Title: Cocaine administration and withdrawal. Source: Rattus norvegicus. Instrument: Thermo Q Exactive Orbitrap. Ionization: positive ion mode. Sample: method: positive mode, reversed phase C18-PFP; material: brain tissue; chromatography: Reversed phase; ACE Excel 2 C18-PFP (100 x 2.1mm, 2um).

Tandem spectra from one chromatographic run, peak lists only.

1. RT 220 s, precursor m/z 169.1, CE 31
Product m/z	107.2	109.2	123.2	137.0	141.2	150.1	151.1	152.1
norm. int.	11	15	28	175	104	920	1000	18

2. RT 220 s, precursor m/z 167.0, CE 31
Product m/z	107.2	109.2	120.1	121.1	123.1	124.3	125.2	134.9	136.1	138.1	139.2	148.0	149.1	150.1	152.9
norm. int.	23	10	261	86	46	11	13	1000	13	92	37	30	260	76	40

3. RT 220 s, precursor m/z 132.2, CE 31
Product m/z	86.1	104.1	114.1	115.1	132.1
norm. int.	1000	11	18	10	11

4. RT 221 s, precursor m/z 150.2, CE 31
Product m/z	107.2	121.2	122.2	123.2	130.1	131.1	132.1	133.1	148.2	150.2
norm. int.	27	16	118	104	131	840	1000	160	24	242

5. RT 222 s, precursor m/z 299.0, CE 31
Product m/z	150.1
norm. int.	1000

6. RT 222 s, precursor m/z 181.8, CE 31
Product m/z	123.2	133.2	134.1	135.1	136.1	140.1	149.0	150.1	153.2	154.1	161.0	162.0	163.0	164.1
norm. int.	12	486	1000	433	48	10	57	38	12	10	16	33	37	36

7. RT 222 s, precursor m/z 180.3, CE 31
Product m/z	59.2	119.1	120.3	121.2	122.2	132.1	133.2	134.2	135.2	151.1	152.1	161.1	162.2	163.2
norm. int.	14	37	13	55	10	49	657	1000	193	19	13	311	135	569

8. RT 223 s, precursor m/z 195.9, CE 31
Product m/z	89.1	133.1	134.1	135.1	149.2	150.3	151.1	154.1	161.1	163.9	167.2	168.1	177.2	178.0	179.1	181.9
norm. int.	10	17	11	18	18	11	21	14	27	1000	31	17	66	123	396	13

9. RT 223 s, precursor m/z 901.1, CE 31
Product m/z	535.9	544.4	584.4	593.0	640.7	649.7	682.2	683.1	691.3	700.0	717.3	718.3	726.3	727.1	728.0	735.4	736.2	782.9	783.7	788.2	791.8	792.7	840.0	843.2	848.6	849.6	860.0	863.7	866.4	867.2	870.1	879.5	883.2	885.2	886.1	886.8
norm. int.	98	73	205	227	108	305	91	69	282	234	111	175	162	257	90	209	76	93	182	68	260	166	125	75	269	105	797	1000	223	256	120	86	93	117	108	166

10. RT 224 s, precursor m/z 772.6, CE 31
Product m/z	535.9	544.5	583.9	593.0	596.5	616.3	632.4	635.8	640.7	641.4	649.6	656.2	681.9	685.1	691.6	695.3	700.2	717.0	718.0	719.3	720.0	721.0	721.6	722.3	725.9	726.6	727.5	735.5	737.9	738.9	740.8	741.9	743.3	745.7	746.5	760.7
norm. int.	55	157	46	142	397	44	51	54	113	56	193	45	48	44	60	53	114	408	81	981	1000	56	58	91	51	148	59	126	50	178	57	233	194	169	71	50

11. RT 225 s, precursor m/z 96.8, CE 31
Product m/z	54.2	55.2	57.3	67.1	69.2	70.4	79.1	97.0
norm. int.	19	690	27	87	956	29	1000	43

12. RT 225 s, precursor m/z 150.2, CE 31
Product m/z	93.2	104.1	106.2	107.1	109.3	114.1	117.1	120.0	121.1	122.1	123.1	128.9	130.1	131.1	132.1	133.2	148.0	150.2
norm. int.	11	18	15	78	14	11	11	19	139	194	744	13	117	871	1000	238	18	211

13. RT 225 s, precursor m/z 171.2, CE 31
Product m/z	72.1	89.1	139.1	152.1	153.1
norm. int.	118	1000	10	47	36

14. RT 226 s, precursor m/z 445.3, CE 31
Product m/z	133.1	177.1	207.5	221.2	229.6	243.1	251.5	265.1	273.6	295.5	317.7	339.5	383.5	392.7	406.1	414.7	428.2	436.7
norm. int.	20	11	12	13	45	16	73	17	52	58	29	18	15	31	11	32	1000	394

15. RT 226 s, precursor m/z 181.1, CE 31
Product m/z	132.1	133.2	134.1	135.1	136.1	149.0	152.1	161.0	162.0	163.1	164.2
norm. int.	25	645	1000	245	16	324	11	24	42	56	14

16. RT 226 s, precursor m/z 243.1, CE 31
Product m/z	172.1	173.1	190.1	198.1	199.2	200.1	201.1	211.0	216.1	217.1	224.1	225.2	226.1	227.0	243.1
norm. int.	1000	110	11	765	137	873	78	11	156	19	18	47	256	33	151

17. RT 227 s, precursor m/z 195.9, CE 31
Product m/z	133.1	134.1	135.2	137.1	149.1	150.1	151.1	154.1	163.9	166.9	177.1	178.1	179.1	181.9
norm. int.	17	12	12	12	19	15	37	15	1000	32	55	57	19	16

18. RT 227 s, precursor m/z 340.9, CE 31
Product m/z	127.0	156.1	171.1	298.1	310.2	311.3	322.2	323.2	325.1
norm. int.	23	26	1000	13	45	18	21	23	11

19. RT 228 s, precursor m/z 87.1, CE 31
Product m/z	55.1	59.1	69.1
norm. int.	17	15	1000

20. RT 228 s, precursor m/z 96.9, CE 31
Product m/z	55.2	67.3	69.1	79.2	97.2
norm. int.	412	24	812	1000	99

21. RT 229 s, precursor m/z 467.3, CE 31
Product m/z	177.1	199.1	207.6	221.1	229.6	243.1	251.6	265.0	273.5	287.0	295.5	317.5	339.6	353.1	361.4	405.5	406.2	414.7	436.8	450.2	458.7
norm. int.	20	14	25	41	71	20	90	20	99	13	72	45	23	10	16	15	15	45	62	1000	289

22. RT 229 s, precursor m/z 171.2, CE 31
Product m/z	72.1	89.1	90.1	124.1	125.2	135.1	152.1	153.1
norm. int.	120	1000	14	11	22	13	49	55

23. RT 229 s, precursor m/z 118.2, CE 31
Product m/z	72.1	100.1	101.1
norm. int.	1000	28	12

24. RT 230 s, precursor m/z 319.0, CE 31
Product m/z	149.2	167.1	168.2	271.2	272.1	273.2	277.1	286.1	288.2	290.1	300.2	301.2
norm. int.	12	105	14	12	318	50	27	30	13	23	1000	104

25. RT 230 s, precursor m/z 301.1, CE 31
Product m/z	133.1	134.1	135.1	270.2	271.2
norm. int.	585	1000	19	17	114

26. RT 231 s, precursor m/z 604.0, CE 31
Product m/z	258.4	272.3	285.4	287.2	299.4	301.2	302.1	303.1	304.0	305.2	325.5	333.1	360.0	374.2	432.4	435.1	452.5	454.3	455.3	456.2	467.0	470.9	483.5	502.9	529.3	556.3	558.5	565.7	571.5	572.2	574.1	585.3	586.2	587.4	588.7	590.1
norm. int.	22	96	31	25	23	230	1000	530	115	24	37	40	30	44	26	79	33	50	61	48	23	42	27	39	23	24	38	22	26	59	22	65	29	25	42	46

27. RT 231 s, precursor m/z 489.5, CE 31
Product m/z	177.2	199.2	207.7	221.1	229.5	243.1	251.6	265.0	273.6	287.1	295.6	308.9	317.5	339.0	339.7	353.1	405.8	427.5	428.2	436.8	450.1	458.7	459.3	471.6	472.4	473.6	480.7
norm. int.	37	18	27	74	91	43	163	31	135	10	90	18	56	13	36	23	12	18	27	109	13	71	28	43	1000	13	155

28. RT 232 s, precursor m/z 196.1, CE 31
Product m/z	149.2	150.1	163.8
norm. int.	40	1000	146

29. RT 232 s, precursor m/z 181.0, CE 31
Product m/z	132.2	133.2	134.1	135.2	149.0	152.2	161.0	162.0	163.1	164.1
norm. int.	39	646	1000	205	289	11	26	44	80	12

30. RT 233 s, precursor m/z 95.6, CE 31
Product m/z	67.2	68.2	69.3	79.2	93.3
norm. int.	1000	167	345	137	97

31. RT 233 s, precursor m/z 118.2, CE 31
Product m/z	72.1	100.1
norm. int.	1000	31

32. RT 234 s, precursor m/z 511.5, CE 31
Product m/z	177.0	199.2	207.5	221.1	229.7	243.1	250.6	251.7	265.0	272.6	273.5	274.2	295.0	295.7	309.1	317.0	317.7	338.7	339.5	353.2	361.5	362.1	383.7	397.0	405.8	427.4	441.1	449.5	450.3	458.8	472.3	480.8	494.3	502.7
norm. int.	44	21	35	92	102	34	12	152	44	10	143	18	33	117	23	25	66	15	36	19	21	12	16	21	27	15	11	22	27	136	33	119	1000	91

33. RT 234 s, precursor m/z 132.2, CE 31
Product m/z	86.1	104.1	113.1	114.1
norm. int.	1000	12	12	17

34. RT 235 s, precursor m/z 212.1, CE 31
Product m/z	70.2	86.2	95.2	105.2	109.2	111.1	119.1	123.2	133.1	137.3	139.1	141.1	149.1	150.1	151.2	152.2	153.0	154.3	156.1	165.1	166.2	167.2	168.0	169.0	175.3	176.2	177.1	179.0	180.0	181.1	183.1	184.2	185.2	193.1	194.0	195.0
norm. int.	32	27	36	39	74	37	37	36	42	32	31	40	287	132	84	59	36	28	27	99	190	113	60	83	125	89	243	179	137	56	190	62	53	668	1000	379

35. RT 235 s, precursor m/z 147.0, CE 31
Product m/z	58.1	60.2	70.3	72.0	84.0	85.2	86.1	87.1	88.1	90.1	91.2	93.1	98.2	100.1	101.1	102.1	103.1	104.2	105.2	109.4	110.1	114.3	115.0	116.1	117.0	118.1	119.1	128.1	129.1	130.1	133.2	147.1
norm. int.	16	26	14	13	13	357	695	46	47	21	22	11	17	298	260	161	62	42	77	12	20	28	169	23	22	303	144	1000	842	106	31	18

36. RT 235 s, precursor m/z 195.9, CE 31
Product m/z	89.2	133.1	134.2	135.1	137.1	149.1	150.2	151.0	154.2	163.3	164.0	167.1	177.1	178.1	179.0	181.9
norm. int.	12	19	22	20	13	25	146	27	12	244	1000	20	88	77	20	14

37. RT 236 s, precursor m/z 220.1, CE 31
Product m/z	73.1	90.1	126.1	127.2	135.2	137.2	145.1	148.2	150.1	159.1	161.2	162.9	170.2	173.1	174.0	175.1	176.0	177.1	178.2	184.2	185.1	187.0	188.1	189.1	190.1	191.2	192.1	193.1	201.1	202.1	203.1	204.1	205.2	207.0
norm. int.	11	21	208	43	13	11	16	14	13	18	16	19	10	48	36	34	16	29	13	21	11	44	60	32	10	41	31	17	202	813	1000	13	34	13

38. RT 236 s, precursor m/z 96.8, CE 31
Product m/z	55.1	57.2	67.1	68.0	69.1	78.5	79.1	80.0
norm. int.	680	52	39	102	908	36	1000	22

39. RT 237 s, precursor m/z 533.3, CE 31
Product m/z	177.1	199.0	207.6	221.1	229.5	239.1	243.1	250.8	251.5	252.2	265.1	272.4	273.5	274.2	283.2	294.8	295.7	308.9	317.5	339.6	353.1	361.0	361.7	383.4	396.9	405.6	427.7	449.5	458.7	471.8	480.8	494.4	502.8	516.2	516.8	524.7
norm. int.	53	33	42	121	135	15	67	13	180	17	47	15	158	22	12	28	120	40	101	65	28	20	17	24	24	16	27	20	24	57	152	22	147	1000	132	41

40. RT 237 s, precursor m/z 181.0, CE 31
Product m/z	123.1	132.1	133.2	134.2	135.1	149.0	161.0	162.1	163.1
norm. int.	23	32	640	1000	188	253	21	41	104
